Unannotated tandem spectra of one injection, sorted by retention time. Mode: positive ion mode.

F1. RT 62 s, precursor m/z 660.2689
No.|mz|Relative intensity
1|510.2278|93
2|378.1751|94
3|247.1391|118
4|246.1330|1000
5|229.0714|108
6|228.1235|124
7|218.1364|100
8|211.0618|133
9|210.1094|90
10|200.1279|283
11|182.1175|125
12|133.0488|94
13|112.0500|91
14|97.0284|265

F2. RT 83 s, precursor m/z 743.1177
No.|mz|Relative intensity
1|659.1323|107
2|623.5616|79
3|622.0313|1000
4|477.7050|76
5|447.9316|66
6|435.2318|86
7|421.0391|83
8|400.2553|71
9|361.0929|68
10|203.0457|65
11|165.1209|65
12|122.0959|151
13|112.0737|69
14|105.0714|168

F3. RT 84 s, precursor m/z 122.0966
No.|mz|Relative intensity
1|116.0499|57
2|109.9436|33
3|108.9985|70
4|106.0721|83
5|105.0697|1000
6|105.0435|183
7|103.0545|618
8|98.9926|50
9|96.0515|145
10|95.0494|79
11|79.0527|342
12|78.9838|49
13|77.0389|755

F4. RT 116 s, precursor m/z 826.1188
No.|mz|Relative intensity
1|624.0348|46
2|623.0350|90
3|622.0284|1000
4|540.0146|56
5|537.6065|31
6|206.0971|32
7|205.0958|202
8|189.0724|34
9|188.0708|315
10|160.0796|33
11|146.0612|62
12|112.0509|40
13|97.0271|33

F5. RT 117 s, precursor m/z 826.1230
No.|mz|Relative intensity
1|624.0418|37
2|623.0345|108
3|622.0283|1000
4|540.0126|52
5|477.9856|41
6|280.1245|50
7|205.0968|172
8|189.0695|62
9|188.0705|333
10|146.0583|86

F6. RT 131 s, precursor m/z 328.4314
No.|mz|Relative intensity
1|310.2107|170
2|266.1607|245
3|231.1239|235
4|217.1179|427
5|175.1214|331
6|137.0799|175
7|136.0757|198
8|129.1017|858
9|122.0700|179
10|116.0690|340
11|112.0834|240
12|110.0718|399
13|95.0621|179
14|84.0807|1000

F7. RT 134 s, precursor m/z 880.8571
No.|mz|Relative intensity
1|880.8578|1000
2|877.8635|245
3|788.8300|177
4|788.3481|326
5|787.8262|593
6|779.8242|208
7|660.7693|189
8|659.7749|233
9|659.2813|380
10|445.1783|194
11|444.1760|385
12|286.1428|346
13|258.1087|203
14|189.0967|201

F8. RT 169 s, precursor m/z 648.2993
No.|mz|Relative intensity
1|648.3087|410
2|616.6517|448
3|615.9725|1000
4|615.6410|572
5|609.6343|286
6|600.6343|453
7|572.9408|400
8|572.6009|406
9|572.2711|224
10|549.6005|274
11|528.2794|455
12|411.2316|251
13|227.1039|234
14|86.0963|443

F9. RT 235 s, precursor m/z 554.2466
No.|mz|Relative intensity
1|554.2449|1000
2|538.2397|33
3|536.2336|111
4|518.2184|46
5|428.8549|46
6|418.0157|41
7|414.1524|35
8|338.1382|42
9|282.2200|30
10|263.0351|30
11|250.9124|31
12|241.1637|33
13|232.1290|30
14|110.0721|31

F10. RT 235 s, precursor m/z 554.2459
No.|mz|Relative intensity
1|554.2446|1000
2|537.2366|40
3|536.2418|162
4|514.5867|25
5|489.9981|21
6|466.0841|20
7|454.1952|18
8|443.2899|22
9|409.5051|31
10|398.3300|18
11|371.1970|19
12|336.8633|19
13|184.0686|18
14|104.1091|21

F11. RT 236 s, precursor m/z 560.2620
No.|mz|Relative intensity
1|560.2615|1000
2|558.2522|51
3|557.2270|17
4|555.2559|16
5|524.2360|39
6|439.8026|21
7|390.8831|17
8|361.9728|23
9|337.3097|16
10|337.2495|17
11|318.3332|20
12|194.9977|21
13|154.0079|21
14|132.9890|20

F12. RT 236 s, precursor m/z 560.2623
No.|mz|Relative intensity
1|560.2624|1000
2|557.2513|24
3|533.2584|23
4|517.2124|21
5|515.2818|18
6|510.7629|18
7|501.2267|24
8|441.1121|21
9|424.8578|19
10|387.1317|25
11|376.9016|18
12|356.1522|29
13|338.2565|29
14|328.9071|21

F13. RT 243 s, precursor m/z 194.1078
No.|mz|Relative intensity
1|165.0184|85
2|149.0766|89
3|136.9306|152
4|136.0456|201
5|135.0444|1000
6|131.0834|81
7|116.9318|81
8|107.0839|93
9|107.0485|795
10|97.9690|95
11|90.9062|97
12|84.9601|128
13|81.0707|148
14|81.0331|97

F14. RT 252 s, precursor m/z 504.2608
No.|mz|Relative intensity
1|504.2637|1000
2|487.2513|75
3|486.2614|117
4|460.2868|65
5|442.2641|50
6|435.8608|57
7|391.1825|53
8|364.1204|71
9|312.9989|69
10|278.8339|50
11|232.9620|52
12|204.0800|57
13|162.9262|56
14|112.1083|51

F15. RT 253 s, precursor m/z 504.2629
No.|mz|Relative intensity
1|504.2655|1000
2|486.2492|182
3|460.2749|152
4|442.2374|56
5|424.2477|48
6|411.0065|60
7|381.0273|50
8|286.8499|60
9|261.1196|49
10|228.8649|58
11|128.9511|55
12|120.0829|71
13|113.9618|46
14|87.0569|48

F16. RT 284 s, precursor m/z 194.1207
No.|mz|Relative intensity
1|194.1231|62
2|175.8501|33
3|137.0501|122
4|136.9291|62
5|136.9039|38
6|136.0448|259
7|135.0437|1000
8|134.1080|57
9|108.0517|50
10|107.0491|536
11|97.9879|55
12|79.0536|57

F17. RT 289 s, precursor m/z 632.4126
No.|mz|Relative intensity
1|483.2665|41
2|467.2511|30
3|466.2570|80
4|465.2527|256
5|448.2478|47
6|447.2433|138
7|432.2794|61
8|431.2776|199
9|374.2765|50
10|373.2726|181
11|357.2711|30
12|356.2678|298
13|355.2624|1000
14|337.2538|41

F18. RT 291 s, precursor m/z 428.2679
No.|mz|Relative intensity
1|411.2219|55
2|373.2747|59
3|356.2658|299
4|355.2634|1000
5|245.1528|48
6|199.1486|35
7|147.1160|33

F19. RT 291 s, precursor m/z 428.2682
No.|mz|Relative intensity
1|411.2208|69
2|373.2731|34
3|357.2694|42
4|356.2654|273
5|355.2628|1000
6|337.2532|44
7|245.1527|39
8|213.1640|44
9|199.1495|36
10|147.1158|43
11|145.1013|34

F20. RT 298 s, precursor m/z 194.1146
No.|mz|Relative intensity
1|194.1139|193
2|161.0101|79
3|149.0474|74
4|143.0052|68
5|136.0471|62
6|135.0423|1000
7|132.9297|102
8|120.0779|83
9|108.9586|76
10|107.0500|824
11|103.0556|113
12|96.9951|93
13|80.9890|87
14|79.0521|93

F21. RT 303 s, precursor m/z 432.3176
No.|mz|Relative intensity
1|415.3002|630
2|414.3031|891
3|389.8799|644
4|339.2698|575
5|306.9066|630
6|227.1817|589
7|222.8909|1000
8|215.1900|740
9|212.9517|548
10|177.1319|795
11|144.9898|548
12|135.1166|575
13|123.0805|698
14|90.9802|630

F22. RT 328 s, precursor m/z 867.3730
No.|mz|Relative intensity
1|734.4526|52
2|502.7506|45
3|455.1745|86
4|454.1707|220
5|453.1671|1000
6|437.1937|67
7|419.2249|48
8|403.2024|49
9|397.2098|60
10|352.8999|49
11|343.2564|45
12|159.0900|60
13|90.9777|108
14|84.0816|50

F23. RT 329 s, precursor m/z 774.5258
No.|mz|Relative intensity
1|719.2757|71
2|689.4393|80
3|647.3808|71
4|438.2031|433
5|437.1955|1000
6|405.7152|71
7|333.3474|78
8|201.0983|104
9|184.0760|73
10|174.0212|93
11|170.0869|68
12|158.0856|105
13|90.9755|170
14|86.0962|77

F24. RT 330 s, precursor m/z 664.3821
No.|mz|Relative intensity
1|637.1887|136
2|549.0072|120
3|440.8838|115
4|437.1932|1000
5|366.8771|102
6|356.9023|107
7|346.8735|155
8|342.9005|102
9|326.8701|112
10|264.2839|110
11|241.1317|102
12|240.1404|123
13|236.9232|118
14|194.9317|230

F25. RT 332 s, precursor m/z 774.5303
No.|mz|Relative intensity
1|710.7712|67
2|514.8401|76
3|510.3033|68
4|438.1964|117
5|437.4073|70
6|437.1908|1000
7|432.1447|80
8|336.9283|62
9|299.8845|64
10|227.9556|73
11|226.9527|74
12|158.9678|79
13|157.0826|171
14|84.0794|65

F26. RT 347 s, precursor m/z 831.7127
No.|mz|Relative intensity
1|789.9315|85
2|776.9404|107
3|652.9905|87
4|647.2723|89
5|643.8354|94
6|510.8358|92
7|510.7573|99
8|406.0133|101
9|287.9639|85
10|227.9675|81
11|209.1174|98
12|184.0722|1000
13|158.9665|132
14|85.0382|90

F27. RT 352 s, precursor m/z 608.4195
No.|mz|Relative intensity
1|468.2682|38
2|467.2659|115
3|450.2599|59
4|449.2578|278
5|432.2550|56
6|431.2434|118
7|412.2736|66
8|359.2824|50
9|358.2811|284
10|357.2786|1000
11|339.2700|33
12|215.1793|51
13|195.1376|39
14|161.1316|37

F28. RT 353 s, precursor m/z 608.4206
No.|mz|Relative intensity
1|469.2742|37
2|468.2751|46
3|467.2708|153
4|450.2609|88
5|449.2562|261
6|432.2493|37
7|431.2473|276
8|403.2712|72
9|359.2895|43
10|358.2815|328
11|357.2783|1000
12|339.2732|60
13|275.2044|42
14|149.1316|57

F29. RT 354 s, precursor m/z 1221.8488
No.|mz|Relative intensity
1|832.5522|41
2|831.5636|146
3|830.5628|476
4|829.5582|1000
5|827.5351|64
6|826.5466|49
7|825.5439|132
8|824.5430|120
9|823.5414|38
10|438.2679|162
11|437.2643|531

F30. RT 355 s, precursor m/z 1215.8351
No.|mz|Relative intensity
1|830.5613|101
2|829.5590|379
3|825.5496|114
4|824.5445|510
5|823.5395|1000
6|437.2654|189

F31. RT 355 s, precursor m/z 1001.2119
No.|mz|Relative intensity
1|823.5469|82
2|610.4227|34
3|609.9252|149
4|609.4218|359
5|608.9195|572
6|608.4206|1000
7|599.9153|43
8|599.4197|48
9|375.2891|32
10|358.2821|57
11|357.2826|130

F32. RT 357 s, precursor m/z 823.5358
No.|mz|Relative intensity
1|823.5439|1000
2|628.4100|64
3|627.4058|58
4|609.8760|60
5|468.2708|120
6|467.2633|125
7|450.2646|85
8|449.2577|336
9|437.2647|960
10|437.1909|148
11|432.2737|62
12|431.2484|295
13|416.2745|75
14|415.2852|175

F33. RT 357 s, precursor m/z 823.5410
No.|mz|Relative intensity
1|823.5352|1000
2|753.4819|116
3|505.2534|108
4|467.2657|189
5|466.8803|75
6|450.2676|147
7|449.2657|406
8|437.2617|674
9|433.2725|110
10|432.2444|75
11|431.2500|430
12|415.2809|161
13|413.2273|93
14|315.1376|69

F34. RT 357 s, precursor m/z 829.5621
No.|mz|Relative intensity
1|829.5524|115
2|825.5576|42
3|439.2654|47
4|438.2663|229
5|438.1938|48
6|437.2642|1000
7|437.1927|191
8|435.2500|38
9|415.2806|72
10|184.0750|120

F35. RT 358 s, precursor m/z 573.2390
No.|mz|Relative intensity
1|544.1826|60
2|507.2069|77
3|505.2583|235
4|468.2935|76
5|455.2677|64
6|449.2630|65
7|438.2650|209
8|437.2656|1000
9|435.2388|54
10|415.2785|54
11|377.0952|52
12|373.2130|57
13|326.1123|77
14|284.1393|62

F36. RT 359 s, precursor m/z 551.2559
No.|mz|Relative intensity
1|523.2637|63
2|506.2647|58
3|505.2546|233
4|489.2169|54
5|454.3016|50
6|439.2704|63
7|438.2707|352
8|437.2636|1000
9|437.2060|52
10|431.2448|55
11|307.0931|52
12|249.0394|53
13|162.9915|55
14|128.9591|60

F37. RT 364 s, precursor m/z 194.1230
No.|mz|Relative intensity
1|180.0975|107
2|168.0820|83
3|148.0857|73
4|136.0430|58
5|135.0438|1000
6|123.1153|67
7|109.0760|97
8|107.0506|603
9|105.0709|56
10|98.0953|95
11|91.0572|75
12|79.0553|99

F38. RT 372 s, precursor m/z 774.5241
No.|mz|Relative intensity
1|649.2523|75
2|578.7827|57
3|578.1870|59
4|498.9908|57
5|438.1956|99
6|437.1926|1000
7|381.2394|67
8|362.9301|74
9|357.9747|60
10|310.9296|119
11|226.9502|131
12|158.9622|81
13|128.9532|57
14|90.9778|84

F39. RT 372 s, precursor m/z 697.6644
No.|mz|Relative intensity
1|636.1518|105
2|361.3258|184
3|360.3214|1000
4|358.8403|105
5|352.9316|113
6|305.2128|120
7|294.8524|96
8|232.0954|105
9|226.9529|434
10|200.9537|141
11|184.0715|103
12|174.9548|107
13|158.9656|155
14|139.0400|120

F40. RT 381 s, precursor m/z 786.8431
No.|mz|Relative intensity
1|738.1484|40
2|725.5261|53
3|506.3660|51
4|446.9022|77
5|430.2101|42
6|310.9269|84
7|242.9428|59
8|226.9535|53
9|200.9505|134
10|184.0733|1000
11|174.9566|118
12|158.9543|38
13|150.1626|44
14|120.9673|42

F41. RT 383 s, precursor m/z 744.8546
No.|mz|Relative intensity
1|606.5549|108
2|600.5081|120
3|561.0130|142
4|428.7633|145
5|388.8554|147
6|338.9264|125
7|336.9312|514
8|265.2727|103
9|200.9519|774
10|184.0719|1000
11|142.1324|103
12|138.0596|103
13|124.9993|111
14|85.0296|120

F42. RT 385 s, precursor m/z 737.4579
No.|mz|Relative intensity
1|734.5658|124
2|572.8575|66
3|401.2086|89
4|395.1858|89
5|336.9304|98
6|310.9242|88
7|264.2710|136
8|226.9415|83
9|204.0867|98
10|186.0827|87
11|185.0738|162
12|184.0744|1000
13|168.0636|68
14|158.9710|82

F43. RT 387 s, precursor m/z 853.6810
No.|mz|Relative intensity
1|853.6830|650
2|796.6241|203
3|795.6102|383
4|794.6031|1000
5|671.6172|337
6|670.6100|499
7|378.9121|234
8|343.0443|149
9|336.9281|149
10|310.9278|247
11|242.9390|139
12|200.9531|357
13|184.0753|329
14|158.9630|162

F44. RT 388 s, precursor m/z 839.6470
No.|mz|Relative intensity
1|839.6501|173
2|781.5945|175
3|780.5876|394
4|778.6064|195
5|657.5945|192
6|656.5980|847
7|430.9080|199
8|362.9200|336
9|256.9674|131
10|226.9496|1000
11|200.9558|209
12|184.0726|418
13|158.9628|126
14|138.0509|126

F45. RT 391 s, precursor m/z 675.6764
No.|mz|Relative intensity
1|569.4410|98
2|543.0806|84
3|404.9209|78
4|338.3431|430
5|324.8435|129
6|303.3008|98
7|264.2709|76
8|226.2155|76
9|209.0736|84
10|200.9528|1000
11|184.0766|116
12|158.9682|81
13|128.1085|78
14|109.0297|76

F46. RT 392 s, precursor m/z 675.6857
No.|mz|Relative intensity
1|672.6155|89
2|488.3331|85
3|339.3459|206
4|338.3413|126
5|336.9289|107
6|321.3116|97
7|264.9293|111
8|264.2776|101
9|226.2226|152
10|201.9572|102
11|200.9518|1000
12|184.0770|164
13|142.1604|95
14|142.1251|136

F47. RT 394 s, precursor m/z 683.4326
No.|mz|Relative intensity
1|683.4341|1000
2|570.5319|122
3|446.9055|126
4|379.3321|89
5|362.9288|96
6|362.8463|96
7|326.9200|85
8|294.2772|107
9|293.2977|94
10|276.1445|89
11|264.2650|283
12|158.9631|91
13|125.0563|91
14|90.9768|181

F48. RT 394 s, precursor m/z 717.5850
No.|mz|Relative intensity
1|577.5226|188
2|576.5043|56
3|463.9024|67
4|452.9281|50
5|390.8888|55
6|378.9099|59
7|310.9247|185
8|242.9435|107
9|226.9503|157
10|204.0894|65
11|184.0742|1000
12|128.9526|87
13|121.1051|61
14|90.9795|69

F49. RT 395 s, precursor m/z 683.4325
No.|mz|Relative intensity
1|683.4388|1000
2|680.9199|129
3|598.8842|107
4|364.8821|157
5|349.2085|136
6|345.2378|119
7|336.9341|119
8|301.9223|126
9|291.9100|103
10|265.2729|119
11|264.2669|291
12|226.9522|174
13|216.9192|167
14|158.9602|103

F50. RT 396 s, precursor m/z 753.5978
No.|mz|Relative intensity
1|697.4803|72
2|696.5219|122
3|695.5196|217
4|694.5160|482
5|572.5325|79
6|571.5305|364
7|570.5187|752
8|200.9515|92
9|184.0733|1000
10|179.1074|73
11|158.9621|93
12|146.9841|87
13|124.9982|74
14|86.0955|139

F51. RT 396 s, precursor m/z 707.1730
No.|mz|Relative intensity
1|707.1719|97
2|578.1515|32
3|566.5538|40
4|226.9512|104
5|200.9495|59
6|186.0753|38
7|185.0737|155
8|184.0735|1000
9|124.9985|54
10|97.1006|34
11|84.0476|34

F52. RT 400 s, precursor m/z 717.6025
No.|mz|Relative intensity
1|579.5187|89
2|577.5159|309
3|575.4955|106
4|381.2924|66
5|378.9198|199
6|310.9298|200
7|310.8390|88
8|309.3040|87
9|242.9386|85
10|217.0723|72
11|185.0765|120
12|184.0723|1000
13|174.9520|202
14|90.9790|130

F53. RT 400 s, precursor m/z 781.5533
No.|mz|Relative intensity
1|724.5101|208
2|721.4785|332
3|598.4818|256
4|597.4966|195
5|575.5032|210
6|465.2379|213
7|378.9216|177
8|346.8022|144
9|310.9265|440
10|242.9389|195
11|200.9507|425
12|184.0738|992
13|146.9817|1000
14|90.9766|443

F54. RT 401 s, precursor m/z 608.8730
No.|mz|Relative intensity
1|606.4280|144
2|606.3842|72
3|606.0376|54
4|605.4159|262
5|591.3558|52
6|505.2604|50
7|379.2473|46
8|336.9227|166
9|319.0858|46
10|295.2245|46
11|226.9470|68
12|200.9510|1000
13|200.9179|67
14|158.9662|66

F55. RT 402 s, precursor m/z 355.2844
No.|mz|Relative intensity
1|355.2801|1000
2|353.2474|68
3|318.2410|81
4|264.2698|104
5|259.8359|57
6|247.1672|71
7|213.1345|60
8|184.0712|144
9|151.0744|59
10|115.0573|63
11|101.0375|59
12|99.0432|65
13|82.9470|74
14|79.0538|53

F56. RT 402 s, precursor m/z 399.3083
No.|mz|Relative intensity
1|399.3055|1000
2|379.2232|57
3|338.3407|64
4|283.2727|68
5|205.0525|64
6|184.0768|151
7|161.0146|103
8|157.1156|77
9|128.9602|83
10|111.0069|40
11|81.0698|73

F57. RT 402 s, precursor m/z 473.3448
No.|mz|Relative intensity
1|473.3470|1000
2|471.3206|129
3|435.1799|58
4|407.2291|61
5|379.3250|49
6|285.2695|83
7|262.8717|129
8|228.2280|80
9|213.0558|83
10|200.9515|258
11|135.1003|90
12|133.1035|105
13|121.0289|83

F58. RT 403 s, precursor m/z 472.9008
No.|mz|Relative intensity
1|471.3148|63
2|457.3547|107
3|415.2679|72
4|362.9729|67
5|354.9774|97
6|336.9262|63
7|315.1197|78
8|285.2954|63
9|283.2621|82
10|270.9533|72
11|200.9514|1000
12|185.8873|78
13|184.8884|78
14|140.0670|63

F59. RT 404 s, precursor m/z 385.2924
No.|mz|Relative intensity
1|385.2946|1000
2|383.4090|95
3|382.2894|105
4|286.8403|108
5|252.8893|149
6|228.0386|87
7|213.0843|100
8|210.0038|110
9|187.1509|115
10|184.8887|244
11|180.9281|51
12|164.9228|77
13|128.1446|108

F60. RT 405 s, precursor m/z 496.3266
No.|mz|Relative intensity
1|496.3193|416
2|453.2555|71
3|360.0103|75
4|284.2608|81
5|261.1584|132
6|230.1275|67
7|226.9501|1000
8|224.1279|73
9|216.9646|100
10|186.8915|79
11|162.9096|100
12|158.9640|896
13|90.9765|705
14|83.0621|104

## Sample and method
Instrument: maXis
Sample: time: 72 h anaerobic incubation; medium: fecal culture medium with bile salts; method: polar C18 reverse phase, positive ESI, maXis Q-ToF; run type: medium control; strain: Prevotella nigrescens CC14M; extract: methanol
Title: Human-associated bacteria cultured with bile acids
